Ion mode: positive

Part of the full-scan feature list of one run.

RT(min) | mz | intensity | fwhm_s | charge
13.00 | 115.967 | 2.9e1 | 11 | -
13.00 | 165.998 | 1.8e1 | 3 | -
13.00 | 159.972 | 9.1e0 | 10 | -
13.00 | 215.904 | 7.1e0 | 5 | -
13.00 | 112.955 | 6.1e0 | 4 | -
13.01 | 140.997 | 4.1e1 | 13 | -
13.01 | 158.966 | 3.1e1 | 11 | -
13.01 | 196.002 | 7.1e0 | 4 | -
13.02 | 182.975 | 3.4e1 | 5 | -
13.02 | 363.321 | 1.8e1 | 8 | -
13.03 | 114.013 | 8.1e0 | 6 | -
13.03 | 149.027 | 7.5e0 | 5 | -
13.03 | 185.995 | 7.1e0 | 6 | -
13.03 | 126.969 | 6.1e0 | 6 | -
13.04 | 165.989 | 1.8e1 | 8 | -
13.04 | 424.375 | 1.0e1 | 5 | -
13.05 | 156.989 | 1.1e1 | 4 | -
13.06 | 243.890 | 3.1e1 | 6 | -
13.06 | 142.987 | 2.3e1 | 3 | -
13.06 | 140.994 | 3.0e1 | 5 | -
13.06 | 102.092 | 1.0e1 | 4 | -
13.06 | 338.270 | 8.1e0 | 5 | -
13.07 | 184.984 | 4.8e1 | 6 | -
13.07 | 111.979 | 1.3e1 | 7 | -
13.07 | 146.981 | 7.1e0 | 6 | -
13.09 | 143.962 | 5.0e1 | 29 | -
13.09 | 183.979 | 7.1e0 | 4 | -
13.12 | 115.966 | 3.7e1 | 20 | -
13.12 | 110.519 | 8.1e0 | 7 | -
13.13 | 140.997 | 3.8e1 | 14 | -
13.13 | 144.984 | 1.4e1 | 5 | -
13.13 | 101.506 | 8.1e0 | 4 | -
13.14 | 182.971 | 4.1e1 | 4 | -
13.14 | 141.983 | 3.1e1 | 6 | -
13.14 | 100.012 | 1.9e1 | 15 | -
13.14 | 117.962 | 1.8e1 | 6 | -
13.14 | 114.015 | 1.1e1 | 9 | -
13.16 | 156.990 | 1.7e1 | 5 | -
13.16 | 111.640 | 6.1e0 | 6 | -
13.17 | 101.511 | 1.6e1 | 6 | -
13.17 | 100.957 | 1.0e1 | 4 | -
13.18 | 142.993 | 1.8e1 | 11 | -
13.19 | 531.391 | 1.0e1 | 6 | -
13.19 | 575.422 | 8.1e0 | 6 | -
13.19 | 319.290 | 7.1e0 | 3 | -
13.20 | 337.271 | 2.5e1 | 5 | -
13.20 | 142.987 | 2.0e1 | 6 | -
13.20 | 101.011 | 1.2e1 | 7 | -
13.20 | 178.995 | 9.1e0 | 5 | -
13.22 | 429.325 | 1.2e1 | 6 | -
13.22 | 169.983 | 5.8e0 | 5 | -
13.23 | 241.890 | 2.7e1 | 7 | -
13.23 | 114.978 | 5.7e0 | 3 | -
13.23 | 570.474 | 9.1e0 | 4 | -
13.23 | 140.955 | 9.1e0 | 6 | -
13.23 | 101.963 | 6.1e0 | 8 | -
13.24 | 117.960 | 1.2e1 | 13 | -
13.26 | 145.957 | 2.3e1 | 8 | -
13.26 | 125.966 | 1.1e1 | 4 | -
13.27 | 243.891 | 3.5e1 | 8 | -
13.27 | 138.976 | 1.3e1 | 7 | -
13.27 | 101.505 | 1.1e1 | 4 | -
13.27 | 110.525 | 6.1e0 | 5 | -
13.28 | 158.961 | 2.5e1 | 5 | -
13.28 | 102.093 | 8.1e0 | 7 | -
13.29 | 156.985 | 1.4e1 | 6 | -
13.30 | 429.338 | 6.1e0 | 3 | -
13.31 | 245.882 | 1.5e1 | 13 | -
13.31 | 496.419 | 7.1e0 | 3 | -
13.32 | 185.986 | 7.5e0 | 5 | -
13.32 | 124.961 | 7.1e0 | 5 | -
13.33 | 137.968 | 1.2e1 | 5 | -
13.34 | 223.990 | 2.3e1 | 19 | -
13.34 | 113.516 | 6.1e0 | 3 | -
13.34 | 408.360 | 9.1e0 | 4 | -
13.35 | 243.892 | 3.5e1 | 3 | -
13.35 | 241.888 | 2.7e1 | 3 | -
13.36 | 102.130 | 6.1e0 | 3 | -
13.37 | 112.518 | 3.3e1 | 5 | -
13.38 | 114.018 | 9.1e0 | 16 | -
13.39 | 102.089 | 1.2e1 | 8 | -
13.39 | 161.975 | 5.7e0 | 4 | -
13.39 | 128.952 | 1.3e1 | 4 | -
13.39 | 109.518 | 7.1e0 | 6 | -
13.41 | 100.010 | 1.3e1 | 4 | -
13.41 | 254.916 | 5.7e0 | 5 | -
13.42 | 110.519 | 8.1e0 | 5 | -
13.43 | 137.963 | 1.0e1 | 12 | -
13.44 | 336.324 | 6.1e0 | 3 | -
13.44 | 834.600 | 6.1e0 | 5 | -
13.45 | 140.993 | 3.9e1 | 5 | -
13.45 | 158.966 | 2.7e1 | 3 | -
13.45 | 165.987 | 2.4e1 | 8 | -
13.45 | 337.275 | 1.3e1 | 3 | -
13.45 | 100.961 | 1.0e1 | 7 | -
13.45 | 505.256 | 1.4e1 | 3 | -
13.45 | 128.955 | 1.4e1 | 4 | -
13.45 | 570.470 | 1.1e1 | 3 | -
13.45 | 541.202 | 9.1e0 | 4 | -
13.46 | 241.888 | 2.8e1 | 11 | -
